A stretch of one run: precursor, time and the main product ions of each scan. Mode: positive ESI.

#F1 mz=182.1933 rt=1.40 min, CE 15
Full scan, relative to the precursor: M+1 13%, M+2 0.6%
#Mass | intensity
83.0880 | 589
85.9709 | 375
98.9774 | 466
99.9805 | 392
100.1117 | 482
101.9508 | 785
125.0295 | 731
141.9245 | 553
153.1118 | 820
182.1922 | 999

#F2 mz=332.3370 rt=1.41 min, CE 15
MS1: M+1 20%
#Mass | intensity
58.0651 | 5
65.0384 | 6
91.0550 | 169
92.0586 | 13
240.2726 | 420
241.2760 | 96
332.3371 | 999

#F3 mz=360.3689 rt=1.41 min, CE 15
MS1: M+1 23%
#Mass | intensity
88.8687 | 8
91.0549 | 103
244.9699 | 8
268.3041 | 352
269.3071 | 127
270.3067 | 17
326.8079 | 8
342.1787 | 8
350.1360 | 8
360.3691 | 999

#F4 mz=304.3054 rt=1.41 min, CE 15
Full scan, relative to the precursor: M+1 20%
#Mass | intensity
91.0554 | 139
130.0676 | 21
179.0037 | 13
212.2405 | 449
213.2433 | 32
223.9352 | 16
258.0537 | 14
266.9040 | 13
279.1440 | 17
304.3053 | 999

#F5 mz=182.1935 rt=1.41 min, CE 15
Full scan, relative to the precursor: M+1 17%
#Mass | intensity
83.0870 | 999
98.9756 | 779
100.0256 | 268
100.1141 | 609
101.9505 | 378
124.0273 | 402
127.0555 | 414
142.0380 | 695
150.1275 | 231
182.1930 | 305

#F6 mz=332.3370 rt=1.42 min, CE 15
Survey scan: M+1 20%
#Mass | intensity
91.0551 | 147
92.0580 | 17
136.1178 | 5
240.2725 | 360
241.2757 | 78
242.2790 | 12
332.3372 | 999

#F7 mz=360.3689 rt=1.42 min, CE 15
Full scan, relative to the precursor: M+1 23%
#Mass | intensity
65.0384 | 9
77.0402 | 6
91.0547 | 138
260.8770 | 6
268.3045 | 391
269.3059 | 63
309.9215 | 10
358.2599 | 6
360.3687 | 999

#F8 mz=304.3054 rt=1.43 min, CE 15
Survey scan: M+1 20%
#Mass | intensity
91.0545 | 244
91.0582 | 83
92.0600 | 28
124.0890 | 30
144.0048 | 21
212.2401 | 466
213.2418 | 123
226.0319 | 25
268.9879 | 20
304.3048 | 999

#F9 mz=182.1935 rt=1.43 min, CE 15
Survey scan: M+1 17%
#Mass | intensity
82.9981 | 211
100.1141 | 999
110.0734 | 219
124.0253 | 312
141.9195 | 124
142.1304 | 195
153.1150 | 211
155.1183 | 140
168.0797 | 125
182.1935 | 788

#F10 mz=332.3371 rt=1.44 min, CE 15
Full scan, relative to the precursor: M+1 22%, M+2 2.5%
#Mass | intensity
91.0549 | 164
92.0594 | 12
240.2727 | 429
241.2763 | 81
242.2779 | 8
282.8756 | 6
332.3369 | 999

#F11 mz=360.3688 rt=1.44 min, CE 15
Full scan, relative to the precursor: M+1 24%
#Mass | intensity
91.0552 | 121
92.0597 | 11
104.0682 | 10
136.0657 | 10
187.9307 | 7
268.3043 | 357
269.3082 | 61
315.0385 | 15
337.9804 | 8
360.3690 | 999

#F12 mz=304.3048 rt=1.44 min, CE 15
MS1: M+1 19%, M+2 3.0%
#Mass | intensity
91.0545 | 150
91.0582 | 51
116.8374 | 19
157.0902 | 48
163.0315 | 25
187.0918 | 35
196.8433 | 35
212.2418 | 419
213.2430 | 80
304.3048 | 999

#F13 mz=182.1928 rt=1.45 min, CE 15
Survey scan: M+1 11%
#Mass | intensity
95.0620 | 167
98.9735 | 140
100.1134 | 401
124.0299 | 204
137.1108 | 289
182.1906 | 999
182.1960 | 802

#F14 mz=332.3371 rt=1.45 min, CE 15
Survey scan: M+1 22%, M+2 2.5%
#Mass | intensity
91.0551 | 136
92.0577 | 7
240.2728 | 448
241.2758 | 72
242.2790 | 5
332.3366 | 999

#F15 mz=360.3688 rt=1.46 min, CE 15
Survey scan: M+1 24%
#Mass | intensity
91.0555 | 94
119.0851 | 11
214.1736 | 7
252.1863 | 7
268.3045 | 455
268.7364 | 7
269.3075 | 92
339.2487 | 13
354.7890 | 7
360.3687 | 999

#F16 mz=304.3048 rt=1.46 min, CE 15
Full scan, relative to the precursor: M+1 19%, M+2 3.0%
#Mass | intensity
91.0559 | 174
92.0567 | 19
212.2387 | 163
213.2404 | 29
232.1169 | 21
256.9455 | 20
259.7533 | 22
267.0000 | 61
289.2292 | 24
304.3046 | 999

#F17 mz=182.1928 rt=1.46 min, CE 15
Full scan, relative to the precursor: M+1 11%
#Mass | intensity
60.9498 | 315
83.0861 | 421
98.9760 | 644
100.0217 | 329
101.9516 | 381
124.0274 | 394
143.0302 | 460
153.1153 | 605
154.1194 | 460
182.1936 | 999

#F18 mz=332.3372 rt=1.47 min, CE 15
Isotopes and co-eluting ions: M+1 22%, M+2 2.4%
#Mass | intensity
58.0648 | 10
91.0550 | 145
92.0589 | 8
213.0887 | 6
240.2723 | 350
241.2751 | 73
332.3367 | 999

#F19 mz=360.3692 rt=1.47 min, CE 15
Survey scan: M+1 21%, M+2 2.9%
#Mass | intensity
91.0551 | 147
110.1127 | 13
141.1047 | 10
230.8410 | 10
268.3036 | 484
269.3071 | 69
270.3118 | 12
328.9207 | 11
340.0308 | 11
360.3687 | 999

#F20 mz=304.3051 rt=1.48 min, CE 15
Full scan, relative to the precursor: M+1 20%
#Mass | intensity
91.0553 | 274
212.2392 | 654
213.2406 | 83
213.2455 | 88
218.0551 | 24
248.1292 | 27
267.0071 | 32
279.2865 | 31
286.3471 | 25
304.3040 | 999

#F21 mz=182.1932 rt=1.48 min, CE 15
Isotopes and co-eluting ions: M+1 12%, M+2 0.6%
#Mass | intensity
67.0543 | 129
82.0149 | 173
124.0445 | 119
139.0569 | 124
142.0372 | 134
143.0364 | 253
153.1159 | 208
156.0579 | 203
156.0820 | 193
182.1936 | 999

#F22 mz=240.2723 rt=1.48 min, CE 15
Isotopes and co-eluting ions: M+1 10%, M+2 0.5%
#Mass | intensity
101.9512 | 66
158.0130 | 61
160.0891 | 59
165.0743 | 59
168.1049 | 100
170.0936 | 93
195.1067 | 55
198.0478 | 49
217.0884 | 67
240.2726 | 999

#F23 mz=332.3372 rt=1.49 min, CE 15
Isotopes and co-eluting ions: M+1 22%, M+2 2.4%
#Mass | intensity
65.0384 | 5
91.0552 | 129
92.0579 | 8
240.2723 | 322
241.2763 | 77
332.3371 | 999

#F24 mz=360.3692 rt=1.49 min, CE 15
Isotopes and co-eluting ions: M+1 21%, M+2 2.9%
#Mass | intensity
91.0546 | 66
92.0580 | 9
134.0992 | 9
268.3044 | 321
269.3082 | 69
270.3066 | 8
273.1871 | 7
279.8658 | 7
344.9046 | 7
360.3684 | 999

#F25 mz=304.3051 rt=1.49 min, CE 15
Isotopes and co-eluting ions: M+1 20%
#Mass | intensity
58.0652 | 18
91.0557 | 136
122.0344 | 21
156.0595 | 18
176.1110 | 32
212.2408 | 446
213.2471 | 27
230.2511 | 31
248.9937 | 20
304.3049 | 999

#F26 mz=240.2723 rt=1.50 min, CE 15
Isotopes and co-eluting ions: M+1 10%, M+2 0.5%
#Mass | intensity
58.0644 | 43
82.9999 | 119
98.9749 | 57
165.0606 | 81
188.1067 | 41
191.1414 | 81
206.9989 | 41
214.0419 | 79
214.1093 | 68
240.2735 | 999

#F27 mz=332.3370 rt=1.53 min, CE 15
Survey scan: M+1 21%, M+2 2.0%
#Mass | intensity
58.0655 | 7
91.0552 | 169
92.0575 | 12
240.2721 | 387
241.2749 | 68
332.3367 | 999

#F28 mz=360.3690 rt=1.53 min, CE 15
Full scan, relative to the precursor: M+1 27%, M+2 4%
#Mass | intensity
91.0543 | 80
124.0726 | 7
211.9093 | 7
259.9492 | 10
268.3031 | 336
269.3068 | 116
319.9095 | 9
335.2207 | 8
347.7885 | 10
360.3685 | 999

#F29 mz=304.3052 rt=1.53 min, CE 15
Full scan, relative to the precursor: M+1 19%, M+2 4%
#Mass | intensity
91.0559 | 331
165.0813 | 12
166.1135 | 26
202.9585 | 19
204.1796 | 12
212.2400 | 411
213.2439 | 115
235.2449 | 11
250.9665 | 27
304.3048 | 999

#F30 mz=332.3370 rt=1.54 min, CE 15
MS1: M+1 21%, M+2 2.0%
#Mass | intensity
91.0551 | 180
92.0592 | 12
240.2729 | 438
241.2760 | 105
332.3369 | 999

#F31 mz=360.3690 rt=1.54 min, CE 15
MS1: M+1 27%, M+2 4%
#Mass | intensity
91.0548 | 123
190.1261 | 8
220.1732 | 7
253.1060 | 8
265.8824 | 12
268.3047 | 412
269.3077 | 100
290.1244 | 8
328.9664 | 8
360.3685 | 999

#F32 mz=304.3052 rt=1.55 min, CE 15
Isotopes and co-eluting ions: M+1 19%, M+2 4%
#Mass | intensity
91.0554 | 145
212.2414 | 259
213.2427 | 32
222.9393 | 31
230.2514 | 25
250.9954 | 19
253.1118 | 26
267.0038 | 20
270.2979 | 14
304.3051 | 999

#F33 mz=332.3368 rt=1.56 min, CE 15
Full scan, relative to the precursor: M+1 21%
#Mass | intensity
58.0648 | 8
91.0552 | 132
240.2723 | 388
241.2764 | 44
242.2782 | 9
332.3369 | 999

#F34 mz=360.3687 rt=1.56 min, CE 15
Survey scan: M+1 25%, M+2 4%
#Mass | intensity
91.0555 | 164
92.0586 | 14
141.0646 | 10
259.9483 | 12
268.3033 | 277
269.3043 | 15
269.3097 | 37
270.3094 | 8
277.1914 | 14
360.3683 | 999

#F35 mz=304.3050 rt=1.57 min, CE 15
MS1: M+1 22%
#Mass | intensity
58.0658 | 53
91.0522 | 51
91.0558 | 240
183.0029 | 28
212.2400 | 331
213.2441 | 60
267.0022 | 30
280.1747 | 20
291.2275 | 47
304.3042 | 999

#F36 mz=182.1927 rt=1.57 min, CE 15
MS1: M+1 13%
#Mass | intensity
82.9997 | 565
98.9749 | 630
100.1153 | 999
101.9497 | 739
102.9682 | 282
124.0250 | 250
137.1066 | 554
142.0394 | 206
148.0237 | 217
182.1932 | 825

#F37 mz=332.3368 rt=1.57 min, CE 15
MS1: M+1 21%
#Mass | intensity
91.0549 | 140
240.2722 | 314
241.2757 | 60
242.2821 | 7
332.3370 | 999

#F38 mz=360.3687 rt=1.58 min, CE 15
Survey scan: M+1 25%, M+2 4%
#Mass | intensity
58.0669 | 13
65.0381 | 12
91.0553 | 83
201.0835 | 6
207.0555 | 6
268.3037 | 335
268.7266 | 6
269.3081 | 77
270.3158 | 6
360.3684 | 999

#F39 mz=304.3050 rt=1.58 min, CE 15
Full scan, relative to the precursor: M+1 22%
#Mass | intensity
91.0551 | 127
121.9924 | 51
157.1816 | 24
172.0199 | 22
181.0192 | 20
212.2358 | 59
212.2425 | 282
213.2448 | 107
214.2459 | 23
304.3050 | 999

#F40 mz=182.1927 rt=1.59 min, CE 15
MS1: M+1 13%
#Mass | intensity
83.0001 | 344
90.0330 | 212
98.9738 | 169
98.9768 | 490
99.9784 | 284
100.1118 | 286
116.9851 | 172
147.8862 | 199
157.0592 | 324
182.1928 | 999

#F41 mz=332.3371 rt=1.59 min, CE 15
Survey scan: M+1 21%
#Mass | intensity
91.0549 | 151
92.0580 | 16
199.1134 | 6
240.2722 | 352
241.2766 | 61
242.2771 | 8
332.3364 | 999

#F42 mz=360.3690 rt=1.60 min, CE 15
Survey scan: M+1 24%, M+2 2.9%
#Mass | intensity
65.0383 | 11
91.0553 | 110
92.0574 | 13
168.9038 | 23
220.1750 | 10
246.0382 | 28
268.3052 | 356
269.3054 | 85
329.0684 | 10
360.3683 | 999

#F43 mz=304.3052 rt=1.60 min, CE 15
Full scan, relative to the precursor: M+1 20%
#Mass | intensity
91.0528 | 326
91.0557 | 459
92.0580 | 67
92.0621 | 45
159.1580 | 54
205.0210 | 44
212.2405 | 999
212.7665 | 43
213.2400 | 60
304.3033 | 936

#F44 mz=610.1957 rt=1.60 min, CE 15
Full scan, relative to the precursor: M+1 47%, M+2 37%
#Mass | intensity
147.0681 | 108
221.0879 | 371
267.0033 | 419
268.0060 | 112
281.0571 | 566
282.0595 | 201
355.0764 | 999
356.0739 | 251
400.9899 | 144
610.1951 | 160

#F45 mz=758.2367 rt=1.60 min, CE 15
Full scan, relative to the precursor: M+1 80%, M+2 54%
#Mass | intensity
207.0343 | 129
221.0914 | 180
281.0559 | 999
282.0547 | 254
283.0538 | 129
341.0237 | 519
415.0452 | 144
503.1157 | 162
504.1181 | 126
758.2350 | 445

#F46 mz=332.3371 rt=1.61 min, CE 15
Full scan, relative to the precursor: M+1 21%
#Mass | intensity
58.0653 | 6
91.0551 | 156
92.0589 | 11
240.2724 | 309
241.2760 | 66
332.3373 | 999

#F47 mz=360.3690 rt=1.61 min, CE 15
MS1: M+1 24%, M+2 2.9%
#Mass | intensity
91.0549 | 87
92.0585 | 28
223.1412 | 10
242.9178 | 8
268.3036 | 326
269.3053 | 55
270.3109 | 20
285.9959 | 13
321.1918 | 12
360.3685 | 999

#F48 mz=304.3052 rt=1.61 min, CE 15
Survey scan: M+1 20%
#Mass | intensity
58.0639 | 38
91.0551 | 374
136.0867 | 40
212.2399 | 322
213.0044 | 23
213.2448 | 154
214.2477 | 23
272.0795 | 29
304.3036 | 999
304.3090 | 387

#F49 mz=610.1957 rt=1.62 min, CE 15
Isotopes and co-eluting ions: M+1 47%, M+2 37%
#Mass | intensity
221.0888 | 323
266.9984 | 182
267.0045 | 467
281.0569 | 316
282.0571 | 209
355.0758 | 999
356.0774 | 270
357.0710 | 158
357.0793 | 160
610.1949 | 240

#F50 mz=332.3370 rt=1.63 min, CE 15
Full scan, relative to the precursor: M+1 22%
#Mass | intensity
58.0659 | 6
91.0552 | 105
92.0585 | 13
240.2721 | 334
241.2757 | 65
332.3364 | 999

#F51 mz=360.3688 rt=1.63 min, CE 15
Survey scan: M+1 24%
#Mass | intensity
79.0542 | 16
91.0556 | 124
92.0579 | 25
119.0888 | 10
268.3041 | 370
269.3065 | 47
276.0435 | 9
288.7563 | 9
339.8384 | 19
360.3683 | 999

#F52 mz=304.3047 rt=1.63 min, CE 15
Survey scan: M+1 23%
#Mass | intensity
58.0656 | 57
91.0552 | 399
186.0786 | 34
212.2407 | 565
213.2428 | 35
225.0123 | 33
244.0556 | 45
247.0987 | 29
285.1427 | 26
304.3046 | 999

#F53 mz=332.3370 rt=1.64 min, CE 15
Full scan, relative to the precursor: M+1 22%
#Mass | intensity
58.0655 | 14
91.0551 | 158
92.0589 | 14
240.2721 | 422
241.2747 | 56
332.3368 | 999

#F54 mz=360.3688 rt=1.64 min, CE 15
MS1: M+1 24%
#Mass | intensity
91.0549 | 119
135.1134 | 18
182.1910 | 12
226.2587 | 11
264.9418 | 12
268.3035 | 353
269.3095 | 154
270.3115 | 21
343.2707 | 12
360.3688 | 999

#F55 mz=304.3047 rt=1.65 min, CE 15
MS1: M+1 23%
#Mass | intensity
58.0656 | 28
91.0551 | 199
122.9808 | 23
162.0901 | 31
195.8485 | 26
212.2405 | 529
212.2486 | 84
213.2443 | 117
227.1064 | 40
304.3050 | 999

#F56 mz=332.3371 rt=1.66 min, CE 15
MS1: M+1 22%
#Mass | intensity
58.0641 | 9
91.0550 | 169
92.0584 | 16
240.2724 | 388
241.2749 | 64
242.2793 | 7
332.3367 | 999

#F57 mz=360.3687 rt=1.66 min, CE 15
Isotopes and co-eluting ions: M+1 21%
#Mass | intensity
91.0546 | 130
92.0568 | 16
105.0522 | 12
119.0836 | 9
145.8914 | 9
268.3034 | 386
269.3060 | 110
310.3506 | 9
337.1686 | 13
360.3681 | 999

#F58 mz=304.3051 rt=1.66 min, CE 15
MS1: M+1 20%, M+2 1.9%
#Mass | intensity
58.0652 | 26
91.0552 | 305
212.2407 | 575
213.2402 | 38
219.2306 | 18
226.0918 | 35
227.0978 | 27
250.9691 | 30
290.1241 | 27
304.3042 | 999

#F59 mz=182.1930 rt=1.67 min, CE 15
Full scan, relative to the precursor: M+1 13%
#Mass | intensity
83.0881 | 111
100.1161 | 191
101.9522 | 160
104.0108 | 93
116.9894 | 129
124.0263 | 209
139.0670 | 98
143.0385 | 115
160.0498 | 164
182.1939 | 999

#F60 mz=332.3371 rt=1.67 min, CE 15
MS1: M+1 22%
#Mass | intensity
91.0551 | 159
92.0581 | 20
240.2724 | 403
241.2764 | 69
332.3367 | 999

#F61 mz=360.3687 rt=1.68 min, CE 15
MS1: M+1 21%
#Mass | intensity
91.0550 | 92
92.0574 | 12
104.0618 | 8
268.2658 | 15
268.3036 | 345
269.3085 | 38
270.3070 | 8
297.7346 | 11
327.9688 | 7
360.3686 | 999

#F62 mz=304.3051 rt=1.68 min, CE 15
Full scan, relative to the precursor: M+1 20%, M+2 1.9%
#Mass | intensity
65.0402 | 30
66.0354 | 35
91.0546 | 259
205.9053 | 51
212.2408 | 645
213.2422 | 47
230.2422 | 41
267.0056 | 22
268.9861 | 21
304.3037 | 999

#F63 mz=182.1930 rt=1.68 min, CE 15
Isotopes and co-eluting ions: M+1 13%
#Mass | intensity
64.0269 | 661
84.0131 | 757
84.0880 | 575
98.0634 | 605
98.0980 | 605
101.1101 | 575
101.1203 | 666
141.1010 | 575
169.8714 | 818
182.1942 | 999

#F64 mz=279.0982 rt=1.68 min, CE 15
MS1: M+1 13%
#Mass | intensity
95.0052 | 82
147.0391 | 31
154.0783 | 36
171.0367 | 85
173.0520 | 136
183.0381 | 34
201.0491 | 999
202.0494 | 48
202.0594 | 35
279.0974 | 855

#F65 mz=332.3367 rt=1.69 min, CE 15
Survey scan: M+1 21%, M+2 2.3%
#Mass | intensity
58.0647 | 7
91.0551 | 131
92.0583 | 13
240.2723 | 366
241.2760 | 69
311.2810 | 9
332.3367 | 999

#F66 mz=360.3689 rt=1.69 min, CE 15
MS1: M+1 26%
#Mass | intensity
91.0551 | 97
165.1226 | 10
180.8963 | 10
239.9227 | 9
251.1175 | 10
268.3039 | 371
269.3067 | 63
327.9667 | 15
328.9412 | 10
360.3687 | 999

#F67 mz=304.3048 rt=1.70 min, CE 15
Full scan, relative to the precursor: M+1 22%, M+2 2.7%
#Mass | intensity
91.0553 | 269
177.1643 | 12
212.2395 | 298
213.2383 | 26
219.0118 | 14
225.0116 | 10
267.0000 | 18
288.0501 | 21
289.9923 | 20
304.3057 | 999

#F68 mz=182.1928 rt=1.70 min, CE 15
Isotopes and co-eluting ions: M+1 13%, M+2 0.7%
#Mass | intensity
82.9984 | 93
83.0851 | 297
98.9760 | 354
101.9523 | 97
124.0250 | 240
125.0207 | 183
131.0516 | 90
140.1656 | 54
182.1934 | 999

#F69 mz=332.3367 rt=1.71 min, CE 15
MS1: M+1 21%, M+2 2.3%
#Mass | intensity
58.0659 | 8
91.0548 | 179
92.0579 | 22
240.2726 | 467
241.2769 | 72
242.2800 | 7
332.3366 | 999

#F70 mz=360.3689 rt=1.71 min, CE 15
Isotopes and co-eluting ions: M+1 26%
#Mass | intensity
65.0377 | 9
91.0547 | 97
121.0781 | 7
238.0612 | 8
256.1577 | 9
268.3042 | 299
269.3076 | 62
271.0301 | 6
284.1945 | 9
360.3695 | 999

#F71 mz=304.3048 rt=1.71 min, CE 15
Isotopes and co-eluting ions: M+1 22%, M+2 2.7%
#Mass | intensity
58.0658 | 75
91.0552 | 217
92.0590 | 75
176.1161 | 45
212.2417 | 670
213.2371 | 30
213.2421 | 78
238.9373 | 32
262.1884 | 34
304.3060 | 999

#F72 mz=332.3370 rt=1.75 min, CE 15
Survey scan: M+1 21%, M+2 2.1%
#Mass | intensity
91.0550 | 135
92.0582 | 16
143.9798 | 5
240.2722 | 387
241.2749 | 58
242.2784 | 5
332.3364 | 999

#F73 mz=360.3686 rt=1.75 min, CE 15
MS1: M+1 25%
#Mass | intensity
91.0548 | 124
207.2631 | 12
268.3040 | 403
268.9579 | 17
269.3076 | 89
270.3128 | 15
286.9872 | 18
314.9433 | 19
321.7678 | 13
360.3684 | 999

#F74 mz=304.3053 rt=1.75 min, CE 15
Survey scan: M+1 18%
#Mass | intensity
59.0676 | 23
65.0384 | 31
91.0550 | 442
212.2330 | 86
212.2413 | 634
213.2464 | 52
243.1635 | 31
251.0551 | 42
275.3316 | 47
304.3051 | 999

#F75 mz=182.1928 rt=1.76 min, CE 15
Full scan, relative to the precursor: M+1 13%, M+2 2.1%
#Mass | intensity
82.0142 | 79
83.0602 | 97
100.1135 | 126
101.9484 | 66
102.9675 | 66
115.9673 | 117
137.1098 | 117
139.0954 | 66
157.0528 | 110
182.1935 | 999

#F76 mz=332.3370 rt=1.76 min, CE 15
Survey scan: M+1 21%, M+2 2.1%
#Mass | intensity
58.0655 | 8
65.0402 | 9
91.0551 | 162
92.0579 | 7
240.2725 | 391
241.2751 | 44
242.2776 | 9
332.3361 | 999

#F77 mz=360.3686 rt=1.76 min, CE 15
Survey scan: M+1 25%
#Mass | intensity
91.0548 | 76
92.0590 | 10
137.1198 | 7
218.0980 | 7
221.1436 | 15
268.3036 | 299
268.8339 | 11
269.3076 | 31
341.3135 | 9
360.3686 | 999

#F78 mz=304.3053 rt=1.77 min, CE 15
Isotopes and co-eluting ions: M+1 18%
#Mass | intensity
90.9138 | 30
91.0545 | 456
92.0575 | 48
138.8161 | 51
203.0071 | 42
206.0219 | 47
212.2408 | 784
229.1292 | 34
269.9926 | 50
304.3051 | 999

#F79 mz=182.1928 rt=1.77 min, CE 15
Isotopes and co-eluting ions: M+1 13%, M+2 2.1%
#Mass | intensity
82.0134 | 213
98.9756 | 475
100.1139 | 275
101.0087 | 227
109.0746 | 234
121.0805 | 404
124.0751 | 404
141.9640 | 191
169.1052 | 290
182.1922 | 999

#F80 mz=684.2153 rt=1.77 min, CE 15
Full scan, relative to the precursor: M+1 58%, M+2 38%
#Mass | intensity
207.0364 | 484
221.0860 | 376
267.0057 | 338
341.0218 | 999
342.0231 | 699
355.0746 | 555
400.9906 | 451
429.0947 | 961
430.0985 | 442
684.2147 | 977

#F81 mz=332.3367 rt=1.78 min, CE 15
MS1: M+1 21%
#Mass | intensity
91.0552 | 112
92.0603 | 9
240.2724 | 438
241.2763 | 72
332.3372 | 999

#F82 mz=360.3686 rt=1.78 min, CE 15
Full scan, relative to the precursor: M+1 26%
#Mass | intensity
91.0551 | 134
92.0579 | 6
216.9437 | 10
268.3042 | 290
269.3076 | 109
269.8741 | 6
270.3123 | 9
296.9789 | 8
333.3568 | 6
360.3689 | 999

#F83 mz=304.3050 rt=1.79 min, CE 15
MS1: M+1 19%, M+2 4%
#Mass | intensity
65.0396 | 24
91.0550 | 232
125.0977 | 22
212.2404 | 437
213.2441 | 115
226.0134 | 20
265.0248 | 45
268.9825 | 38
291.1392 | 29
304.3048 | 999

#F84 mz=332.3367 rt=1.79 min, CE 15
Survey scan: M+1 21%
#Mass | intensity
91.0555 | 135
240.2726 | 411
241.2752 | 96
332.3370 | 999

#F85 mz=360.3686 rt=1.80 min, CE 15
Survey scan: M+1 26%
#Mass | intensity
91.0547 | 81
95.0875 | 6
268.3046 | 379
268.7084 | 6
269.3099 | 54
270.3122 | 10
290.2528 | 7
313.6673 | 7
323.7849 | 8
360.3689 | 999

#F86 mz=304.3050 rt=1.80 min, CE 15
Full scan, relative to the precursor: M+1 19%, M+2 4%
#Mass | intensity
82.0660 | 31
91.0559 | 364
112.1217 | 64
140.0780 | 47
149.0232 | 77
203.0775 | 89
212.2403 | 999
213.2424 | 86
250.9714 | 51
304.3069 | 935

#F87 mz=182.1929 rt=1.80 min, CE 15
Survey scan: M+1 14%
#Mass | intensity
80.0581 | 233
98.9743 | 302
101.9526 | 408
102.9056 | 234
102.9698 | 295
123.0697 | 264
124.0231 | 230
125.0217 | 219
182.1904 | 731
182.1954 | 999

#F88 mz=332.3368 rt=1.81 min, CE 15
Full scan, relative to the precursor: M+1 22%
#Mass | intensity
91.0553 | 155
92.0586 | 19
240.2724 | 393
241.2726 | 47
241.2783 | 42
332.3362 | 999

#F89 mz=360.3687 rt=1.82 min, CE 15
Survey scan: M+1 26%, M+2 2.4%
#Mass | intensity
91.0552 | 160
217.9678 | 8
218.9136 | 8
268.3036 | 427
269.2960 | 8
269.3085 | 51
270.3153 | 16
274.9393 | 8
282.7943 | 11
360.3683 | 999

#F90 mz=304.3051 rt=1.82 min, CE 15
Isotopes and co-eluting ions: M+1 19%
#Mass | intensity
91.0556 | 246
92.0583 | 36
204.0941 | 29
212.2404 | 440
213.2410 | 25
213.2469 | 56
261.1680 | 28
273.9972 | 20
297.1043 | 23
304.3040 | 999

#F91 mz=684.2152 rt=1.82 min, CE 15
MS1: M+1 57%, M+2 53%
#Mass | intensity
147.0686 | 238
207.0361 | 232
221.0889 | 309
341.0240 | 999
342.0249 | 387
355.0784 | 346
356.0780 | 217
429.0937 | 840
430.0970 | 232
684.2162 | 569

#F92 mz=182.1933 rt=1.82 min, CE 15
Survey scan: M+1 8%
#Mass | intensity
85.0032 | 227
98.9766 | 462
100.1132 | 272
101.9825 | 245
124.0274 | 209
141.9218 | 381
145.0773 | 245
171.1066 | 408
182.1911 | 999
182.1962 | 488

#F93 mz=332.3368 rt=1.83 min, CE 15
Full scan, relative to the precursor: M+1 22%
#Mass | intensity
58.0645 | 8
91.0548 | 145
92.0583 | 11
240.2726 | 406
241.2764 | 81
242.2799 | 6
332.3368 | 999

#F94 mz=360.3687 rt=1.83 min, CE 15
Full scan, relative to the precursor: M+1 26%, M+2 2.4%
#Mass | intensity
91.0553 | 98
92.0588 | 16
268.3046 | 407
268.8696 | 6
269.3043 | 49
269.3140 | 20
270.3137 | 13
295.9448 | 7
322.2041 | 7
360.3684 | 999

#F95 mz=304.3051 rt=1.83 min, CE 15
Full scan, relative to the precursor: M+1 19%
#Mass | intensity
91.0547 | 225
102.0764 | 17
122.0825 | 17
177.9015 | 28
212.2413 | 434
223.9514 | 22
250.9755 | 62
268.0063 | 17
290.9234 | 21
304.3060 | 999

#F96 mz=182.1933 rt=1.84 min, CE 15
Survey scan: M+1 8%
#Mass | intensity
83.0861 | 820
95.0698 | 328
98.9734 | 268
102.9704 | 373
103.0063 | 447
119.9964 | 328
128.1096 | 552
142.0365 | 999
182.1895 | 731
182.1970 | 581

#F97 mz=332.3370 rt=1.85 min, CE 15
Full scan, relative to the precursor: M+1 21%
#Mass | intensity
58.0645 | 10
91.0551 | 136
92.0580 | 9
240.2722 | 382
241.2764 | 84
332.3368 | 999

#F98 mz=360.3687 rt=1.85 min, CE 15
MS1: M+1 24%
#Mass | intensity
91.0552 | 127
92.0614 | 15
212.9483 | 13
268.3044 | 486
268.9125 | 9
269.3084 | 60
270.3098 | 30
281.0534 | 8
327.9743 | 13
360.3684 | 999

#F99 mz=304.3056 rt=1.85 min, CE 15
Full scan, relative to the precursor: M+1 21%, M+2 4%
#Mass | intensity
90.8770 | 28
91.0555 | 165
128.0639 | 45
150.0687 | 32
202.8873 | 63
212.2424 | 496
213.2419 | 111
213.2488 | 114
247.0413 | 51
304.3057 | 999

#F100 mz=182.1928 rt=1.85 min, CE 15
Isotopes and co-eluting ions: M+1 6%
#Mass | intensity
68.0494 | 152
82.0256 | 210
83.0861 | 210
84.0893 | 152
99.9795 | 101
100.1156 | 145
101.9512 | 224
125.0262 | 101
126.1124 | 130
182.1940 | 999

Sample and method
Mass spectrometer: Waters SYNAPT G2-S
